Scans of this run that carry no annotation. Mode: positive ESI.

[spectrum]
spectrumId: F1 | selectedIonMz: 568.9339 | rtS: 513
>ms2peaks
ion 81.031: 165
ion 115.113: 1000
ion 117.090: 279
ion 135.082: 184
ion 145.104: 323
ion 159.136: 136
ion 171.112: 165
ion 173.153: 816
ion 174.155: 149
ion 175.134: 218
ion 185.136: 190
ion 214.154: 212
ion 231.197: 418
ion 233.177: 326
ion 273.175: 133
ion 282.265: 177
ion 283.285: 190
ion 312.310: 187
ion 429.286: 253
ion 503.353: 206
ion 565.559: 180
ion 566.562: 291

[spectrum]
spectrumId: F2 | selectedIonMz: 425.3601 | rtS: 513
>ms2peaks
ion 115.035: 48
ion 122.106: 51
ion 137.129: 48
ion 156.174: 77
ion 175.137: 64
ion 177.125: 64
ion 191.183: 68
ion 223.117: 55
ion 237.116: 75
ion 259.082: 40
ion 284.190: 59
ion 285.253: 55
ion 319.331: 53
ion 334.740: 79
ion 387.376: 55
ion 407.160: 62
ion 423.254: 59
ion 423.321: 53
ion 423.352: 46
ion 425.355: 1000

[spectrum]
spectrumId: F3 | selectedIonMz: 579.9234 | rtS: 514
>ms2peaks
ion 81.070: 542
ion 97.103: 375
ion 115.091: 1000
ion 135.116: 583
ion 173.155: 677
ion 177.112: 385
ion 185.135: 646
ion 214.157: 562
ion 225.149: 396
ion 227.201: 375
ion 255.252: 406
ion 280.269: 479
ion 281.261: 469
ion 312.300: 417
ion 352.256: 490
ion 523.466: 542
ion 541.475: 458
ion 544.475: 448
ion 559.469: 562
ion 561.495: 490
ion 577.405: 583
ion 579.926: 1000

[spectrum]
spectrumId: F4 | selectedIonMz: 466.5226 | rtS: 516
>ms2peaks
ion 85.103: 537
ion 127.150: 593
ion 151.096: 537
ion 169.053: 741
ion 177.128: 482
ion 178.113: 593
ion 201.133: 518
ion 214.258: 500
ion 224.066: 537
ion 313.298: 630
ion 321.209: 630
ion 337.311: 500
ion 354.176: 722
ion 375.208: 574
ion 377.136: 666
ion 379.214: 574
ion 449.314: 500
ion 450.246: 500
ion 463.303: 593
ion 464.372: 611
ion 464.435: 593
ion 464.518: 1000

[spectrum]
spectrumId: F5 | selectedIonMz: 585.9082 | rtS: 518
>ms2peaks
ion 81.030: 138
ion 85.101: 98
ion 158.123: 90
ion 172.114: 135
ion 218.169: 90
ion 227.200: 1000
ion 265.174: 155
ion 282.282: 103
ion 283.265: 114
ion 301.202: 92
ion 311.295: 253
ion 315.245: 114
ion 345.221: 162
ion 475.999: 100
ion 558.021: 107
ion 558.869: 100
ion 558.998: 131
ion 582.910: 166
ion 583.347: 107
ion 583.421: 114
ion 583.503: 594
ion 585.914: 192

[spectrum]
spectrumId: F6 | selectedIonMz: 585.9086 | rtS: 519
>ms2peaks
ion 81.028: 81
ion 87.044: 152
ion 116.092: 96
ion 137.137: 137
ion 144.098: 120
ion 180.081: 96
ion 201.241: 107
ion 208.105: 83
ion 227.200: 1000
ion 228.203: 107
ion 241.196: 94
ion 255.232: 163
ion 311.296: 185
ion 334.245: 98
ion 355.290: 118
ion 373.316: 91
ion 549.493: 142
ion 558.014: 155
ion 565.568: 115
ion 582.407: 139
ion 583.499: 283
ion 585.903: 220

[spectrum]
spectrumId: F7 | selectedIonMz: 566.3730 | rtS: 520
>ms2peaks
ion 117.092: 104
ion 131.113: 78
ion 139.100: 87
ion 163.114: 78
ion 197.112: 80
ion 227.202: 1000
ion 228.202: 131
ion 279.193: 80
ion 282.279: 359
ion 290.303: 85
ion 299.307: 182
ion 300.293: 114
ion 309.333: 136
ion 310.310: 177
ion 311.303: 214
ion 327.334: 114
ion 392.210: 80
ion 547.585: 85
ion 551.542: 95
ion 564.393: 211
ion 564.482: 163
ion 566.372: 891

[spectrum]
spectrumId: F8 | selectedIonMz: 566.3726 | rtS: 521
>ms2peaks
ion 117.089: 192
ion 133.084: 159
ion 178.978: 94
ion 199.169: 89
ion 227.201: 783
ion 228.204: 215
ion 279.140: 85
ion 282.276: 183
ion 284.286: 112
ion 298.278: 119
ion 299.307: 85
ion 309.325: 92
ion 310.313: 376
ion 311.309: 139
ion 327.767: 94
ion 549.403: 89
ion 563.435: 121
ion 563.892: 92
ion 564.398: 219
ion 564.543: 112
ion 564.842: 103
ion 566.380: 1000

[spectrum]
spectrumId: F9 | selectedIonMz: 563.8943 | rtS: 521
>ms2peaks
ion 87.042: 104
ion 109.106: 96
ion 159.139: 107
ion 165.087: 233
ion 191.185: 129
ion 197.079: 96
ion 218.090: 96
ion 222.135: 96
ion 227.200: 1000
ion 282.277: 202
ion 299.307: 160
ion 309.327: 115
ion 310.308: 427
ion 311.297: 171
ion 499.851: 98
ion 515.333: 205
ion 560.382: 157
ion 560.475: 126
ion 561.317: 126
ion 561.407: 272
ion 561.491: 194
ion 563.890: 219

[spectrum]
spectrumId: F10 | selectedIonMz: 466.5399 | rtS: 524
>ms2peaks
ion 95.086: 27
ion 115.107: 26
ion 118.077: 30
ion 133.089: 29
ion 153.123: 26
ion 189.089: 38
ion 225.058: 35
ion 256.105: 39
ion 279.089: 35
ion 282.051: 32
ion 298.086: 43
ion 300.058: 29
ion 308.336: 27
ion 315.800: 26
ion 332.674: 32
ion 341.338: 41
ion 347.213: 27
ion 361.037: 26
ion 363.317: 28
ion 421.364: 59
ion 464.509: 45
ion 466.538: 1000

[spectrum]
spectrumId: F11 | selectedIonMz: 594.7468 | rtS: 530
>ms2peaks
ion 90.978: 333
ion 101.058: 371
ion 115.088: 952
ion 117.053: 362
ion 117.091: 676
ion 124.109: 381
ion 126.088: 352
ion 165.085: 505
ion 233.167: 343
ion 257.930: 400
ion 277.210: 381
ion 277.283: 343
ion 310.307: 1000
ion 327.330: 457
ion 335.245: 733
ion 361.433: 333
ion 369.315: 381
ion 386.675: 352
ion 564.382: 371
ion 574.479: 428
ion 592.267: 343
ion 592.434: 486

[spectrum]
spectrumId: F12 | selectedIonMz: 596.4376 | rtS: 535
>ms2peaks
ion 87.041: 322
ion 97.104: 214
ion 115.085: 1000
ion 117.055: 220
ion 117.093: 929
ion 127.114: 190
ion 133.098: 464
ion 136.113: 268
ion 149.129: 196
ion 160.122: 238
ion 198.189: 196
ion 209.185: 190
ion 235.176: 185
ion 280.260: 226
ion 310.314: 268
ion 327.352: 303
ion 337.285: 208
ion 351.301: 369
ion 355.301: 565
ion 408.400: 179
ion 420.002: 196
ion 593.596: 470

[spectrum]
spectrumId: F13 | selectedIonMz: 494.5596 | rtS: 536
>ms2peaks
ion 89.061: 7
ion 98.984: 159
ion 267.172: 25
ion 270.324: 11
ion 296.330: 6
ion 435.283: 6
ion 435.362: 22
ion 435.439: 7
ion 436.367: 18
ion 436.940: 5
ion 437.211: 9
ion 491.473: 6
ion 491.511: 6
ion 492.355: 8
ion 494.565: 1000

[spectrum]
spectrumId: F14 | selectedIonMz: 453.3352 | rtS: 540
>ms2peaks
ion 87.122: 69
ion 97.101: 71
ion 98.983: 151
ion 127.150: 80
ion 167.066: 58
ion 187.036: 629
ion 188.040: 74
ion 204.045: 55
ion 216.149: 80
ion 267.170: 71
ion 268.192: 88
ion 397.367: 58
ion 399.294: 63
ion 432.487: 82
ion 435.358: 44
ion 436.359: 85
ion 436.413: 77
ion 448.823: 96
ion 450.397: 85
ion 453.332: 1000

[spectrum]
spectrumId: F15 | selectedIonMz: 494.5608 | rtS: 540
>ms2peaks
ion 80.973: 12
ion 85.099: 5
ion 98.983: 106
ion 99.082: 5
ion 113.132: 12
ion 116.993: 8
ion 156.995: 8
ion 187.036: 8
ion 193.196: 5
ion 203.117: 9
ion 229.100: 6
ion 267.167: 18
ion 270.311: 5
ion 297.101: 6
ion 329.268: 6
ion 408.285: 8
ion 435.358: 24
ion 436.356: 7
ion 453.340: 16
ion 457.345: 16
ion 492.518: 7
ion 494.565: 1000

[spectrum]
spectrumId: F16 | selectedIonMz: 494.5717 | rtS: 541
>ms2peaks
ion 98.984: 131
ion 116.995: 28
ion 153.009: 11
ion 187.040: 16
ion 190.119: 6
ion 242.283: 18
ion 254.240: 7
ion 255.212: 7
ion 267.173: 25
ion 268.171: 12
ion 283.158: 11
ion 294.989: 7
ion 301.127: 7
ion 321.293: 6
ion 327.220: 6
ion 344.195: 6
ion 435.357: 35
ion 454.333: 7
ion 477.391: 7
ion 491.445: 8
ion 492.476: 9
ion 494.566: 1000

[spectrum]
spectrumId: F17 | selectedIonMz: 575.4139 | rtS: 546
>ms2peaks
ion 99.077: 83
ion 101.099: 140
ion 117.092: 1000
ion 175.136: 329
ion 176.138: 71
ion 186.054: 69
ion 189.114: 71
ion 195.149: 71
ion 197.115: 61
ion 204.153: 114
ion 229.143: 87
ion 233.178: 148
ion 244.170: 104
ion 262.710: 71
ion 275.159: 59
ion 291.217: 108
ion 310.324: 57
ion 352.230: 73
ion 394.789: 81
ion 407.303: 67
ion 447.295: 124
ion 573.364: 69

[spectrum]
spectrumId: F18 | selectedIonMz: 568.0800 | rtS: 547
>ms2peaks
ion 115.076: 37
ion 117.090: 67
ion 157.123: 26
ion 175.133: 116
ion 204.153: 29
ion 233.178: 27
ion 281.294: 186
ion 282.279: 1000
ion 283.284: 205
ion 297.294: 28
ion 299.307: 130
ion 300.291: 38
ion 309.328: 166
ion 310.311: 746
ion 311.314: 229
ion 312.315: 51
ion 327.334: 144
ion 328.343: 49
ion 565.327: 30
ion 565.464: 31
ion 565.569: 911
ion 566.570: 469

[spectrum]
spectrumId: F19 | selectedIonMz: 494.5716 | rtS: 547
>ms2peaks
ion 98.983: 137
ion 116.994: 21
ion 127.061: 6
ion 187.035: 26
ion 203.117: 7
ion 205.129: 7
ion 242.287: 16
ion 256.238: 9
ion 267.174: 33
ion 278.262: 8
ion 341.839: 7
ion 349.264: 7
ion 396.962: 8
ion 435.250: 9
ion 435.366: 38
ion 436.382: 11
ion 453.329: 56
ion 455.349: 7
ion 482.865: 13
ion 491.355: 6
ion 492.778: 6
ion 494.565: 1000

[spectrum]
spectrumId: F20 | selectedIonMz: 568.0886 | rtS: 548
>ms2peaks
ion 81.069: 41
ion 99.082: 35
ion 108.085: 36
ion 115.072: 36
ion 117.093: 144
ion 240.274: 31
ion 281.293: 129
ion 282.279: 1000
ion 283.282: 310
ion 284.301: 32
ion 299.300: 142
ion 300.309: 40
ion 309.324: 181
ion 310.310: 810
ion 311.314: 355
ion 312.317: 55
ion 327.300: 37
ion 327.335: 275
ion 328.341: 105
ion 565.339: 39
ion 565.567: 767
ion 566.570: 383

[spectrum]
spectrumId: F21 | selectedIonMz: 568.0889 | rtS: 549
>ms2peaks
ion 99.081: 27
ion 101.101: 28
ion 117.090: 110
ion 118.098: 30
ion 175.130: 95
ion 233.169: 22
ion 281.294: 92
ion 282.279: 1000
ion 283.280: 161
ion 284.290: 38
ion 285.038: 22
ion 299.305: 168
ion 300.308: 32
ion 309.324: 114
ion 310.310: 949
ion 311.313: 202
ion 312.322: 25
ion 327.337: 165
ion 328.342: 30
ion 565.493: 37
ion 565.565: 628
ion 566.574: 274

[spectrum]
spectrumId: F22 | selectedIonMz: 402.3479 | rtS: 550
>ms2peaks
ion 95.963: 61
ion 109.067: 93
ion 136.053: 84
ion 137.062: 380
ion 138.058: 72
ion 150.065: 148
ion 150.089: 61
ion 159.065: 78
ion 176.091: 139
ion 177.089: 159
ion 187.187: 61
ion 213.029: 70
ion 255.226: 87
ion 309.292: 49
ion 315.077: 55
ion 384.344: 64
ion 399.356: 46
ion 400.231: 49
ion 400.263: 61
ion 400.319: 87
ion 402.346: 1000

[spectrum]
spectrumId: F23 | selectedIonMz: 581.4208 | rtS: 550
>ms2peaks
ion 115.079: 432
ion 117.075: 369
ion 117.094: 432
ion 224.979: 360
ion 233.175: 640
ion 233.224: 360
ion 234.182: 441
ion 244.166: 504
ion 296.258: 387
ion 298.307: 613
ion 313.193: 640
ion 331.213: 333
ion 371.237: 423
ion 447.831: 423
ion 546.549: 414
ion 560.581: 387
ion 564.590: 378
ion 565.581: 631
ion 579.345: 360
ion 579.468: 324
ion 579.508: 369
ion 579.549: 1000

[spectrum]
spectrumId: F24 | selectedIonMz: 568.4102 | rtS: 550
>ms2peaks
ion 115.078: 35
ion 117.091: 82
ion 118.091: 35
ion 137.111: 29
ion 175.135: 63
ion 233.176: 37
ion 281.294: 204
ion 282.245: 54
ion 282.279: 1000
ion 283.283: 187
ion 284.292: 50
ion 298.272: 48
ion 299.308: 177
ion 309.326: 124
ion 310.311: 828
ion 311.317: 273
ion 312.323: 32
ion 327.337: 146
ion 435.363: 39
ion 548.497: 34
ion 565.567: 816
ion 566.570: 410

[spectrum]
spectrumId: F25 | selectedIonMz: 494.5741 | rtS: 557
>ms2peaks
ion 98.984: 118
ion 107.088: 8
ion 125.060: 8
ion 153.001: 8
ion 175.151: 7
ion 187.037: 9
ion 243.298: 8
ion 270.317: 7
ion 324.919: 6
ion 435.360: 25
ion 453.285: 7
ion 453.330: 13
ion 454.337: 10
ion 475.305: 9
ion 478.495: 9
ion 479.672: 8
ion 489.856: 7
ion 491.362: 7
ion 492.107: 8
ion 492.503: 12
ion 492.555: 16
ion 494.567: 1000

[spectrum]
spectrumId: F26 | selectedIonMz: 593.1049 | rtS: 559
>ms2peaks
ion 87.043: 76
ion 115.077: 76
ion 117.090: 423
ion 175.133: 191
ion 233.177: 66
ion 236.236: 346
ion 252.272: 239
ion 264.268: 1000
ion 265.268: 102
ion 282.280: 64
ion 292.302: 84
ion 352.257: 290
ion 353.253: 67
ion 366.265: 76
ion 447.287: 84
ion 573.463: 69
ion 576.568: 879
ion 577.582: 296
ion 578.572: 102
ion 590.490: 124
ion 591.429: 72
ion 591.482: 106

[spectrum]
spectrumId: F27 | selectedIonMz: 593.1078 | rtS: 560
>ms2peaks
ion 81.031: 231
ion 117.089: 365
ion 166.129: 81
ion 175.130: 198
ion 224.242: 81
ion 233.178: 239
ion 236.236: 224
ion 244.170: 132
ion 252.268: 180
ion 264.272: 1000
ion 265.271: 262
ion 273.160: 68
ion 282.280: 198
ion 292.297: 143
ion 310.325: 72
ion 311.318: 72
ion 334.240: 158
ion 352.245: 220
ion 576.576: 664
ion 577.573: 215
ion 590.484: 138
ion 591.423: 79

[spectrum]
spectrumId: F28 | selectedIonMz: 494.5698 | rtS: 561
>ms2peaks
ion 81.068: 8
ion 85.101: 16
ion 98.983: 123
ion 99.992: 8
ion 116.995: 8
ion 173.156: 7
ion 177.089: 6
ion 188.104: 9
ion 200.087: 8
ion 242.285: 22
ion 256.237: 9
ion 267.172: 32
ion 268.298: 7
ion 270.288: 7
ion 270.324: 11
ion 429.928: 8
ion 435.364: 8
ion 453.348: 8
ion 477.381: 7
ion 491.234: 8
ion 492.509: 17
ion 494.567: 1000

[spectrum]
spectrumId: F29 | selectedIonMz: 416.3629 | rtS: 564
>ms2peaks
ion 85.101: 53
ion 119.078: 47
ion 121.060: 50
ion 135.081: 48
ion 137.061: 47
ion 138.067: 98
ion 150.069: 82
ion 151.075: 577
ion 152.076: 41
ion 164.081: 44
ion 176.083: 39
ion 177.091: 234
ion 178.093: 57
ion 190.097: 39
ion 191.105: 214
ion 205.127: 51
ion 237.969: 39
ion 262.183: 41
ion 359.296: 54
ion 371.359: 53
ion 414.298: 118
ion 416.365: 1000

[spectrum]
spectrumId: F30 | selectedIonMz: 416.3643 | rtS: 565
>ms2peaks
ion 95.086: 15
ion 108.052: 13
ion 111.042: 15
ion 122.071: 12
ion 135.079: 24
ion 135.114: 15
ion 145.103: 20
ion 147.116: 16
ion 150.068: 101
ion 151.076: 568
ion 152.078: 90
ion 154.085: 12
ion 162.079: 16
ion 164.082: 20
ion 173.099: 12
ion 191.073: 15
ion 191.105: 108
ion 192.109: 22
ion 205.121: 47
ion 294.209: 16
ion 306.200: 14
ion 416.365: 1000

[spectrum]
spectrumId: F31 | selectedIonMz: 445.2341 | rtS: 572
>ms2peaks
ion 107.085: 179
ion 135.077: 217
ion 139.117: 179
ion 163.074: 255
ion 165.092: 226
ion 181.089: 321
ion 187.040: 349
ion 187.121: 189
ion 219.139: 255
ion 229.143: 264
ion 300.298: 189
ion 307.284: 189
ion 357.181: 151
ion 399.188: 160
ion 399.232: 830
ion 426.965: 170
ion 427.354: 208
ion 428.358: 340
ion 429.092: 226
ion 429.351: 236
ion 443.317: 1000
ion 443.407: 179

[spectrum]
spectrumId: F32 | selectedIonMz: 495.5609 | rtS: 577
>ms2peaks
ion 87.005: 67
ion 87.044: 252
ion 98.983: 1000
ion 170.868: 67
ion 177.113: 99
ion 200.175: 60
ion 240.270: 77
ion 253.142: 55
ion 267.171: 197
ion 270.893: 58
ion 317.161: 53
ion 329.272: 58
ion 373.235: 55
ion 416.244: 53
ion 435.365: 149
ion 436.372: 72
ion 453.331: 185
ion 457.345: 188
ion 457.971: 89
ion 479.173: 55
ion 493.145: 72
ion 493.226: 192

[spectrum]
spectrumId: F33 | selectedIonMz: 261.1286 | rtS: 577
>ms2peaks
ion 191.090: 53
ion 217.191: 76
ion 261.130: 1000

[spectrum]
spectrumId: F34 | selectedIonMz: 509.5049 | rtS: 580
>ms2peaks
ion 89.057: 97
ion 109.104: 106
ion 195.145: 127
ion 226.217: 106
ion 233.182: 165
ion 242.254: 131
ion 242.292: 161
ion 254.216: 119
ion 254.251: 1000
ion 255.226: 131
ion 271.288: 170
ion 279.190: 102
ion 282.252: 275
ion 282.277: 500
ion 283.282: 153
ion 285.178: 97
ion 311.320: 225
ion 323.102: 119
ion 449.204: 110
ion 506.525: 136
ion 507.329: 127
ion 509.509: 890

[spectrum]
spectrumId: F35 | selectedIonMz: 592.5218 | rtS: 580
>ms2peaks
ion 99.121: 473
ion 115.085: 323
ion 133.088: 290
ion 177.062: 473
ion 195.064: 376
ion 230.247: 409
ion 247.243: 376
ion 264.268: 280
ion 283.260: 258
ion 311.317: 452
ion 327.337: 634
ion 344.362: 290
ion 421.254: 441
ion 423.165: 280
ion 543.342: 366
ion 543.377: 280
ion 589.355: 312
ion 589.523: 559
ion 589.591: 280
ion 589.956: 301
ion 590.365: 979
ion 592.531: 1000

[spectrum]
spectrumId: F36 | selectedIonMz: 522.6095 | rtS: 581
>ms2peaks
ion 189.036: 188
ion 215.164: 271
ion 240.264: 165
ion 257.269: 203
ion 270.316: 1000
ion 284.297: 180
ion 308.332: 188
ion 311.302: 203
ion 438.861: 256
ion 463.302: 278
ion 479.325: 368
ion 480.337: 263
ion 480.508: 195
ion 481.514: 225
ion 481.544: 256
ion 482.524: 173
ion 490.510: 188
ion 502.505: 271
ion 508.505: 218
ion 509.531: 256
ion 519.525: 203
ion 520.590: 308

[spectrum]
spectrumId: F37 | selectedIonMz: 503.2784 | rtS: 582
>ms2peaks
ion 157.155: 358
ion 167.176: 314
ion 177.098: 448
ion 212.221: 343
ion 256.270: 328
ion 265.262: 448
ion 288.906: 314
ion 367.277: 567
ion 411.247: 254
ion 440.180: 433
ion 448.314: 433
ion 457.271: 926
ion 485.445: 239
ion 500.455: 522
ion 501.337: 1000
ion 501.380: 582
ion 501.442: 776
ion 501.508: 522

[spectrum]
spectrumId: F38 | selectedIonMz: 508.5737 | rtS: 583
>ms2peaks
ion 88.045: 160
ion 134.979: 160
ion 144.081: 493
ion 215.162: 205
ion 240.265: 192
ion 253.259: 506
ion 254.247: 448
ion 254.314: 205
ion 268.288: 224
ion 271.287: 211
ion 281.300: 244
ion 282.276: 1000
ion 290.247: 180
ion 299.285: 154
ion 311.172: 224
ion 328.339: 154
ion 455.506: 154
ion 487.443: 154
ion 505.512: 231
ion 506.326: 224
ion 506.464: 385
ion 506.547: 288

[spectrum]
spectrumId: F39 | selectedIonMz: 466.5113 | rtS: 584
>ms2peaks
ion 85.103: 666
ion 89.061: 1000
ion 113.128: 800
ion 201.096: 666
ion 276.168: 833
ion 421.359: 600
ion 423.322: 633
ion 451.376: 566
ion 462.776: 633
ion 464.305: 766
ion 464.528: 733

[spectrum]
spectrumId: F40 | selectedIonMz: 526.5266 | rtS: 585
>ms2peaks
ion 242.256: 20
ion 256.262: 27
ion 270.277: 53
ion 271.325: 27
ion 508.508: 143
ion 509.513: 59
ion 510.380: 26
ion 510.514: 41
ion 522.594: 34
ion 523.600: 1000
ion 524.497: 26
ion 524.608: 213

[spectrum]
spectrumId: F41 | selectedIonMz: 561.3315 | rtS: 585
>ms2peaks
ion 124.085: 43
ion 198.090: 56
ion 223.148: 47
ion 264.130: 47
ion 267.294: 39
ion 280.269: 70
ion 282.285: 66
ion 283.272: 47
ion 350.341: 52
ion 421.404: 47
ion 437.318: 43
ion 513.387: 68
ion 515.334: 147
ion 520.140: 72
ion 536.346: 72
ion 542.446: 41
ion 558.503: 54
ion 559.262: 74
ion 559.387: 808
ion 559.464: 62
ion 559.529: 47
ion 561.326: 1000

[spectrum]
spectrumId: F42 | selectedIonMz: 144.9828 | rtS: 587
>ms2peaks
ion 121.966: 1000
ion 131.960: 215
ion 144.985: 254

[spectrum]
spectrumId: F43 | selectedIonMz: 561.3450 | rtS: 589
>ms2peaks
ion 130.086: 65
ion 131.113: 67
ion 145.067: 76
ion 151.156: 92
ion 163.144: 69
ion 187.131: 65
ion 205.112: 72
ion 227.122: 78
ion 265.127: 69
ion 282.278: 107
ion 310.318: 105
ion 367.240: 67
ion 430.475: 85
ion 494.889: 89
ion 515.324: 119
ion 518.542: 81
ion 537.388: 98
ion 558.393: 206
ion 558.473: 163
ion 558.504: 123
ion 559.381: 1000
ion 559.516: 121

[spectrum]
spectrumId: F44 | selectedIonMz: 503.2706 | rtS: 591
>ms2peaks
ion 149.132: 441
ion 171.056: 250
ion 199.162: 324
ion 223.094: 456
ion 241.274: 294
ion 319.274: 441
ion 324.310: 441
ion 399.225: 441
ion 457.274: 1000
ion 471.930: 662
ion 500.479: 324
ion 501.301: 603
ion 501.355: 515

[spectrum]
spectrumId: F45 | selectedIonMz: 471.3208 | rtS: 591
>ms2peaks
ion 143.089: 189
ion 176.118: 108
ion 188.038: 128
ion 267.116: 128
ion 288.070: 135
ion 291.278: 162
ion 312.169: 324
ion 321.244: 270
ion 362.991: 257
ion 405.955: 169
ion 424.341: 155
ion 451.366: 237
ion 468.350: 182
ion 468.546: 1000
ion 469.310: 149
ion 469.365: 196
ion 469.496: 176
ion 469.550: 128

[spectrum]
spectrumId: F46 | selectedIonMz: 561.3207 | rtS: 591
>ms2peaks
ion 87.042: 82
ion 124.085: 136
ion 165.091: 123
ion 226.121: 82
ion 279.231: 60
ion 281.292: 63
ion 282.283: 139
ion 313.190: 79
ion 345.159: 63
ion 427.273: 123
ion 457.286: 76
ion 469.303: 63
ion 515.335: 114
ion 536.560: 73
ion 541.387: 79
ion 558.384: 63
ion 558.529: 66
ion 558.568: 66
ion 559.323: 104
ion 559.384: 1000
ion 559.493: 108
ion 559.523: 164

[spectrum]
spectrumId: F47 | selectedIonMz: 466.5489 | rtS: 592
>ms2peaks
ion 133.089: 457
ion 214.257: 686
ion 215.259: 686
ion 229.196: 771
ion 239.145: 571
ion 243.282: 486
ion 315.302: 829
ion 416.966: 1000
ion 421.364: 657
ion 455.768: 886
ion 464.438: 543
ion 464.513: 628

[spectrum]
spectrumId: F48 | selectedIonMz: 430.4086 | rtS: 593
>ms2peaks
ion 81.070: 64
ion 95.084: 49
ion 96.091: 64
ion 152.078: 51
ion 173.094: 81
ion 173.132: 105
ion 177.090: 56
ion 191.108: 51
ion 194.089: 64
ion 195.101: 59
ion 204.118: 59
ion 214.157: 59
ion 243.213: 54
ion 260.110: 66
ion 290.214: 66
ion 304.227: 56
ion 376.176: 47
ion 397.386: 125
ion 415.277: 64
ion 428.239: 69
ion 428.308: 145
ion 430.405: 1000

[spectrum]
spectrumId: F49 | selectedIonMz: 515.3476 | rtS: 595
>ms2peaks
ion 137.127: 52
ion 165.086: 40
ion 201.160: 42
ion 203.155: 48
ion 252.242: 52
ion 257.171: 57
ion 283.261: 57
ion 300.288: 50
ion 301.688: 67
ion 311.143: 69
ion 326.306: 67
ion 330.129: 55
ion 464.487: 69
ion 472.298: 50
ion 511.577: 55
ion 512.024: 44
ion 512.375: 44
ion 512.497: 67
ion 512.575: 46
ion 515.354: 1000

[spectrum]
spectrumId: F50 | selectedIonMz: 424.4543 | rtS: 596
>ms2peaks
ion 89.059: 29
ion 125.132: 37
ion 200.198: 87
ion 203.125: 39
ion 223.117: 43
ion 228.228: 24
ion 239.125: 39
ion 239.144: 33
ion 258.257: 37
ion 284.303: 46
ion 331.260: 31
ion 345.170: 37
ion 349.265: 36
ion 378.332: 26
ion 405.310: 63
ion 419.996: 43
ion 422.235: 34
ion 422.357: 49
ion 424.450: 1000

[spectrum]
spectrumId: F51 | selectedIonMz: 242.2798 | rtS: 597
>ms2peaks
ion 85.101: 133
ion 167.806: 53
ion 242.283: 1000

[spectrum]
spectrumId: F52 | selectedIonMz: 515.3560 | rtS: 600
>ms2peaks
ion 189.067: 69
ion 254.901: 69
ion 263.036: 79
ion 285.180: 42
ion 320.803: 46
ion 343.877: 39
ion 354.241: 51
ion 367.091: 39
ion 450.471: 62
ion 467.369: 102
ion 469.315: 90
ion 472.224: 46
ion 480.393: 37
ion 495.383: 39
ion 505.355: 39
ion 512.366: 44
ion 512.512: 79
ion 513.372: 95
ion 513.521: 65
ion 515.362: 1000

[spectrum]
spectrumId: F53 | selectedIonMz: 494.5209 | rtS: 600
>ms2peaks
ion 98.981: 517
ion 138.909: 271
ion 187.143: 259
ion 191.107: 329
ion 228.230: 341
ion 230.153: 259
ion 241.179: 282
ion 242.285: 906
ion 268.268: 235
ion 270.292: 329
ion 270.324: 1000
ion 271.285: 341
ion 285.267: 282
ion 336.738: 282
ion 336.798: 259
ion 354.820: 494
ion 368.200: 365
ion 435.257: 341
ion 453.335: 459
ion 457.344: 353
ion 468.987: 282
ion 492.551: 435

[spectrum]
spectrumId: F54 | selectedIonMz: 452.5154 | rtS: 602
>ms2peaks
ion 205.048: 51
ion 241.157: 72
ion 284.271: 51
ion 408.892: 72
ion 435.396: 75
ion 450.709: 48
ion 452.519: 1000

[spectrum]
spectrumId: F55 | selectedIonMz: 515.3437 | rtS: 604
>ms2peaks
ion 81.067: 702
ion 87.091: 490
ion 147.039: 553
ion 165.090: 1000
ion 203.106: 490
ion 222.148: 468
ion 240.270: 490
ion 293.095: 660
ion 354.808: 404
ion 445.224: 383
ion 447.010: 404
ion 447.295: 639
ion 469.311: 341
ion 499.503: 447
ion 500.486: 490
ion 512.223: 852

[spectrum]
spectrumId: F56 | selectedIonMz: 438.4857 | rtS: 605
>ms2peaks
ion 87.043: 208
ion 98.986: 1000
ion 99.983: 79
ion 116.997: 379
ion 170.064: 117
ion 186.214: 83
ion 218.937: 87
ion 233.226: 113
ion 319.187: 71
ion 320.951: 133
ion 379.204: 129
ion 421.318: 167
ion 432.664: 67
ion 435.266: 125
ion 436.233: 104
ion 436.485: 79

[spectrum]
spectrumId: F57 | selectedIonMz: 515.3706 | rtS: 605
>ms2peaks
ion 248.944: 572
ion 256.258: 1000
ion 259.201: 572
ion 349.147: 690
ion 408.354: 952
ion 428.796: 548
ion 439.394: 452
ion 469.340: 619
ion 470.311: 524
ion 512.390: 858
ion 513.384: 595
ion 513.514: 452

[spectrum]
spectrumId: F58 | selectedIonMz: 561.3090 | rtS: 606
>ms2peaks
ion 139.110: 73
ion 183.062: 64
ion 311.302: 59
ion 401.220: 45
ion 448.344: 59
ion 457.280: 56
ion 472.233: 80
ion 505.247: 52
ion 514.576: 66
ion 515.326: 141
ion 516.323: 99
ion 518.318: 47
ion 543.384: 52
ion 554.356: 49
ion 558.372: 49
ion 558.422: 71
ion 558.459: 200
ion 558.730: 49
ion 559.328: 99
ion 559.382: 1000
ion 559.443: 174
ion 559.531: 139

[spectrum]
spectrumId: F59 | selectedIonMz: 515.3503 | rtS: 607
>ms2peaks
ion 86.104: 85
ion 109.941: 82
ion 147.040: 173
ion 255.038: 69
ion 300.283: 82
ion 346.307: 69
ion 351.145: 56
ion 407.178: 105
ion 428.262: 65
ion 444.168: 75
ion 469.369: 78
ion 472.498: 65
ion 472.996: 95
ion 486.957: 78
ion 512.386: 52
ion 512.497: 118
ion 513.379: 59
ion 515.353: 1000

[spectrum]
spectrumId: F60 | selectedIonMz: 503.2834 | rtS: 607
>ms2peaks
ion 313.194: 37
ion 414.417: 36
ion 415.237: 45
ion 457.239: 37
ion 458.286: 37
ion 487.443: 39
ion 500.234: 30
ion 500.289: 56
ion 501.335: 34
ion 503.283: 1000

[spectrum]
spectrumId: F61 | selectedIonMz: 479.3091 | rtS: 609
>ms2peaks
ion 98.984: 1000
ion 124.934: 250
ion 203.125: 195
ion 216.118: 250
ion 255.243: 306
ion 267.113: 231
ion 268.298: 222
ion 282.291: 204
ion 306.292: 185
ion 312.138: 185
ion 405.965: 148
ion 411.209: 370
ion 436.338: 195
ion 455.986: 231
ion 476.323: 185
ion 477.423: 278

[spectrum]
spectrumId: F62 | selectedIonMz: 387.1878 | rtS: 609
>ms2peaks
ion 93.068: 301
ion 133.085: 1000
ion 247.152: 398
ion 318.993: 247
ion 339.338: 366
ion 342.192: 172
ion 344.992: 344
ion 371.230: 290
ion 385.273: 742

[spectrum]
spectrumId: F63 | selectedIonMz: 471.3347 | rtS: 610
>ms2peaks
ion 98.013: 200
ion 113.132: 107
ion 117.089: 112
ion 133.081: 141
ion 165.090: 244
ion 249.067: 112
ion 283.161: 127
ion 298.314: 78
ion 411.186: 122
ion 417.267: 78
ion 451.368: 112
ion 467.539: 141
ion 468.320: 93
ion 468.545: 1000
ion 469.256: 93
ion 469.543: 137

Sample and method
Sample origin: Homo sapiens
Acquired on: maXis
Study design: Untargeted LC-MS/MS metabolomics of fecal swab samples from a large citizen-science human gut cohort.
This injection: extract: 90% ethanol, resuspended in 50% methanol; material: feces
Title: AmericanGut3K dataset
Accession: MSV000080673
